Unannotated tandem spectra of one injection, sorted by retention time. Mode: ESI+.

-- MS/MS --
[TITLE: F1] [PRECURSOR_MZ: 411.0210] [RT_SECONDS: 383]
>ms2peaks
	394.293,"56"
	353.012,"37"
	353.002,"87"
	283.250,"64"
	238.166,"43"
	231.039,"43"
	207.066,"68"
	205.080,"64"
	167.121,"39"
	163.077,"57"
	149.023,"96"
	139.089,"36"
	114.090,"64"
	100.115,"100"

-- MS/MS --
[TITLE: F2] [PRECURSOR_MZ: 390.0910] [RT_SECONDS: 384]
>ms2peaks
	333.185,"12"
	303.104,"22"
	297.046,"14"
	297.038,"25"
	291.085,"10"
	287.188,"10"
	260.161,"15"
	207.067,"80"
	202.129,"10"
	150.028,"26"
	149.033,"36"
	149.023,"100"
	147.074,"10"
	135.082,"12"

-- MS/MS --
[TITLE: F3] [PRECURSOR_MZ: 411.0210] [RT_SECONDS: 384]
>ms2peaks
	383.235,"60"
	354.099,"50"
	353.095,"100"
	347.156,"83"
	260.196,"57"
	253.097,"61"
	223.112,"53"
	213.192,"57"
	205.087,"66"
	205.079,"70"
	193.019,"57"
	166.123,"57"
	114.090,"61"
	107.089,"51"

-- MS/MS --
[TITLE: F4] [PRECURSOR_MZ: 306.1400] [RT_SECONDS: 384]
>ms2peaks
	231.122,"5"
	230.118,"39"
	166.055,"3"
	149.041,"2"
	149.026,"5"
	148.040,"100"
	133.030,"15"
	120.045,"5"

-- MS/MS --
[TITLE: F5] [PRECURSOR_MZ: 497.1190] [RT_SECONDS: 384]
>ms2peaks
	439.096,"5"
	411.037,"4"
	291.089,"3"
	287.090,"5"
	265.122,"5"
	265.107,"26"
	252.103,"6"
	252.090,"4"
	251.092,"100"
	207.064,"7"
	194.057,"8"
	193.051,"77"
	149.032,"11"
	149.023,"24"

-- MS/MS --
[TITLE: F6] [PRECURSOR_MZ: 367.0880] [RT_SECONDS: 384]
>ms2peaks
	326.159,"25"
	321.173,"49"
	277.092,"19"
	271.162,"16"
	269.177,"18"
	250.142,"21"
	237.116,"39"
	237.043,"17"
	220.099,"21"
	219.101,"100"
	219.086,"20"
	186.093,"18"
	142.168,"23"
	115.059,"19"

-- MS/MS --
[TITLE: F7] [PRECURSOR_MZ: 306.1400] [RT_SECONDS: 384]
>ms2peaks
	231.122,"4"
	230.118,"47"
	166.050,"7"
	149.041,"2"
	149.029,"4"
	149.021,"3"
	148.040,"100"
	133.030,"15"
	120.045,"9"
	103.018,"2"

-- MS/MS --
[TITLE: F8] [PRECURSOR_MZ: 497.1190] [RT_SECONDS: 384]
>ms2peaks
	439.102,"3"
	291.086,"4"
	287.092,"2"
	273.075,"4"
	266.111,"3"
	265.108,"34"
	252.103,"5"
	252.093,"5"
	251.091,"100"
	247.061,"3"
	207.066,"5"
	193.050,"42"
	189.050,"2"
	149.024,"28"

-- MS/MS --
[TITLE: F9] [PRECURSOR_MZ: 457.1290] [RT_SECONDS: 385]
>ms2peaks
	265.104,"6"
	252.093,"7"
	251.092,"37"
	230.049,"4"
	210.151,"7"
	207.067,"26"
	194.057,"6"
	194.047,"4"
	193.051,"79"
	189.058,"4"
	161.060,"9"
	150.027,"4"
	149.024,"100"
	69.036,"5"

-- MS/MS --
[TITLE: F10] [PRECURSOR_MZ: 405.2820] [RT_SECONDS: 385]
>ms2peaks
	388.283,"74"
	362.311,"69"
	318.243,"100"
	302.105,"42"
	265.113,"44"
	262.208,"59"
	236.168,"62"
	218.094,"47"
	213.181,"84"
	208.136,"43"
	133.078,"47"
	129.077,"58"
	109.072,"42"
	80.949,"44"

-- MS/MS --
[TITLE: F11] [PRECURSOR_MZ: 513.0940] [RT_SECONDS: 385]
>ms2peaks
	495.258,"62"
	438.151,"60"
	348.196,"74"
	289.110,"57"
	287.215,"48"
	265.130,"61"
	265.105,"100"
	251.100,"78"
	251.086,"68"
	225.090,"45"
	207.068,"66"
	195.163,"99"
	193.050,"73"
	149.031,"48"

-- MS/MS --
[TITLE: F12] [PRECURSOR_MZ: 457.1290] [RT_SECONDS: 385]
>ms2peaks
	252.094,"8"
	251.104,"14"
	251.093,"50"
	233.080,"4"
	229.050,"20"
	207.077,"4"
	207.065,"7"
	193.050,"67"
	161.061,"11"
	156.106,"5"
	150.027,"8"
	149.024,"100"
	138.093,"4"
	112.122,"6"

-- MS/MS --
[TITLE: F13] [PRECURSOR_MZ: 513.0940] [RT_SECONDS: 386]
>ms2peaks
	484.865,"34"
	455.309,"27"
	431.225,"27"
	428.958,"26"
	346.126,"30"
	272.097,"24"
	267.101,"23"
	265.103,"52"
	251.094,"100"
	227.153,"27"
	210.151,"22"
	189.059,"26"
	149.025,"39"
	115.088,"25"

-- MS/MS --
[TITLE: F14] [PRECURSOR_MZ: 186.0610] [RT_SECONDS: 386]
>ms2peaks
	158.097,"49"
	157.088,"12"
	156.085,"12"
	143.078,"74"
	143.071,"87"
	142.076,"16"
	142.068,"17"
	128.063,"15"
	119.070,"17"
	118.065,"100"
	115.059,"19"
	104.054,"14"
	91.057,"12"
	77.038,"15"

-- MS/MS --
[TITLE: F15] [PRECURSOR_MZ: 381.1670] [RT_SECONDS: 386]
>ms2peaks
	321.257,"19"
	265.040,"20"
	253.116,"12"
	241.101,"19"
	239.178,"19"
	231.114,"12"
	207.071,"37"
	205.115,"21"
	205.102,"30"
	199.105,"15"
	189.057,"23"
	167.135,"19"
	149.025,"100"
	99.011,"12"

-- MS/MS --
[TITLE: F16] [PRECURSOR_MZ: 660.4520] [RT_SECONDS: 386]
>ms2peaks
	643.241,"35"
	641.319,"47"
	640.458,"31"
	636.498,"36"
	602.943,"45"
	588.415,"100"
	555.320,"30"
	505.227,"37"
	496.039,"33"
	462.190,"30"
	397.307,"29"
	273.117,"35"
	266.212,"30"
	133.089,"34"

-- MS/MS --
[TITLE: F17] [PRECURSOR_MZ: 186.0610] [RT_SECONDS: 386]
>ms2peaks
	158.097,"23"
	157.094,"12"
	156.085,"11"
	153.067,"11"
	144.075,"11"
	143.073,"100"
	130.072,"16"
	128.066,"12"
	119.069,"22"
	118.074,"20"
	118.065,"81"
	115.055,"28"
	77.045,"13"
	77.040,"23"

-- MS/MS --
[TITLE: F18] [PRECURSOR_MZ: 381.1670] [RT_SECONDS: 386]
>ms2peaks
	269.104,"30"
	252.202,"38"
	241.097,"35"
	239.175,"37"
	231.113,"37"
	205.102,"53"
	189.054,"38"
	167.125,"37"
	167.118,"85"
	157.053,"36"
	149.027,"100"
	149.020,"71"
	145.071,"42"
	129.073,"49"

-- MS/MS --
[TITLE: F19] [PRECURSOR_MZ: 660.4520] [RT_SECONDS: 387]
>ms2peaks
	651.332,"70"
	648.956,"47"
	596.446,"53"
	561.331,"50"
	523.383,"47"
	487.735,"55"
	479.152,"48"
	446.235,"100"
	421.146,"49"
	393.164,"48"
	384.180,"72"
	248.091,"44"
	216.131,"84"
	133.090,"44"

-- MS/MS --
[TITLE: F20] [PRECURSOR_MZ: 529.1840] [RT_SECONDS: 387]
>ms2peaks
	487.840,"15"
	397.183,"20"
	381.319,"23"
	381.285,"37"
	381.186,"14"
	306.097,"16"
	305.101,"100"
	248.058,"19"
	247.063,"33"
	243.164,"20"
	217.109,"27"
	207.062,"22"
	163.119,"20"
	127.095,"17"

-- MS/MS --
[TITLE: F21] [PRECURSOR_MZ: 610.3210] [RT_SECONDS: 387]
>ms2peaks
	602.373,"43"
	579.333,"45"
	565.327,"38"
	502.913,"49"
	493.176,"68"
	490.932,"38"
	461.193,"49"
	458.406,"47"
	458.345,"48"
	326.716,"38"
	285.062,"38"
	207.072,"100"
	121.066,"79"
	103.043,"52"

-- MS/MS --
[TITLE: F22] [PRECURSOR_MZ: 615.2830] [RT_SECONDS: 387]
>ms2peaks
	583.453,"55"
	580.257,"61"
	492.124,"61"
	379.100,"80"
	367.261,"59"
	349.165,"49"
	297.062,"56"
	261.028,"64"
	239.031,"50"
	229.107,"49"
	227.184,"57"
	207.065,"100"
	183.102,"55"
	123.085,"64"

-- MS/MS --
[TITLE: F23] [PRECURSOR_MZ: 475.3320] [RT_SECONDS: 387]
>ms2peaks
	389.116,"5"
	375.175,"5"
	322.253,"4"
	310.305,"10"
	310.292,"9"
	309.291,"100"
	266.116,"5"
	265.104,"10"
	251.086,"7"
	217.210,"5"
	211.202,"7"
	210.188,"6"
	114.092,"5"
	100.120,"5"

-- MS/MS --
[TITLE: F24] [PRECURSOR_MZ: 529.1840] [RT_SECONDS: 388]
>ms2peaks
	516.329,"33"
	495.259,"39"
	461.238,"34"
	411.124,"34"
	305.098,"100"
	294.129,"37"
	247.101,"63"
	247.066,"48"
	247.052,"48"
	227.141,"48"
	210.150,"50"
	207.061,"42"
	196.173,"35"
	133.092,"37"

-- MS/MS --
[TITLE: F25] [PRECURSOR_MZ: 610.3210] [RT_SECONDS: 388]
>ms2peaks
	601.420,"83"
	597.754,"74"
	567.400,"83"
	552.631,"67"
	519.130,"100"
	494.235,"86"
	445.864,"74"
	445.764,"100"
	410.319,"87"
	391.230,"71"
	380.251,"66"
	121.070,"69"
	115.960,"74"
	103.032,"89"

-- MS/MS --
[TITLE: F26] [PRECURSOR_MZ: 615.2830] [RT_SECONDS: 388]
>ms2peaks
	607.977,"45"
	586.314,"39"
	583.420,"32"
	577.655,"68"
	575.276,"41"
	555.416,"100"
	550.916,"54"
	546.280,"33"
	523.376,"71"
	480.386,"32"
	459.341,"50"
	393.274,"31"
	393.207,"36"
	374.203,"37"

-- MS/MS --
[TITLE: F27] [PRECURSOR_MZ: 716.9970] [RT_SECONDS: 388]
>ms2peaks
	695.042,"32"
	681.359,"61"
	610.976,"100"
	609.425,"29"
	492.255,"31"
	456.100,"25"
	454.352,"29"
	453.317,"29"
	451.089,"29"
	422.311,"38"
	283.173,"34"
	265.169,"57"
	143.105,"40"
	89.058,"24"

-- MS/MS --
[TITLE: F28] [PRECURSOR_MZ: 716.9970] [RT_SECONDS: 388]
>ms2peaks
	717.005,"100"
	706.844,"1"
	668.741,"3"
	619.096,"1"
	611.813,"3"
	605.745,"3"
	461.227,"1"
	347.215,"2"
	293.185,"1"
	221.148,"2"
	155.105,"3"
	138.099,"2"
	117.057,"2"
	99.048,"1"

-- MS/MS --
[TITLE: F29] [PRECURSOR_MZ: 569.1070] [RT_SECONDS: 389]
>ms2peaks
	479.133,"7"
	454.118,"7"
	453.117,"40"
	413.122,"4"
	403.109,"4"
	403.093,"3"
	230.051,"5"
	229.047,"100"
	207.066,"20"
	171.006,"3"
	149.022,"6"

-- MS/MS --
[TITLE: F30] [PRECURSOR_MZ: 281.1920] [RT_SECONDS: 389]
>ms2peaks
	259.111,"2"
	253.188,"2"
	241.064,"3"
	203.054,"2"
	200.142,"3"
	183.122,"3"
	182.117,"56"
	181.143,"3"
	161.100,"4"
	151.037,"2"
	100.039,"100"
	83.087,"8"
	72.047,"6"
	72.040,"2"

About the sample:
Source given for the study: cover crops
Preparation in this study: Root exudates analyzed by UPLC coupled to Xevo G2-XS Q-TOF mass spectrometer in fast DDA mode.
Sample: material: root exudate
Dataset: CoverCrop RootExudates LCMS/MS DDA
Tags: cover crops
Repository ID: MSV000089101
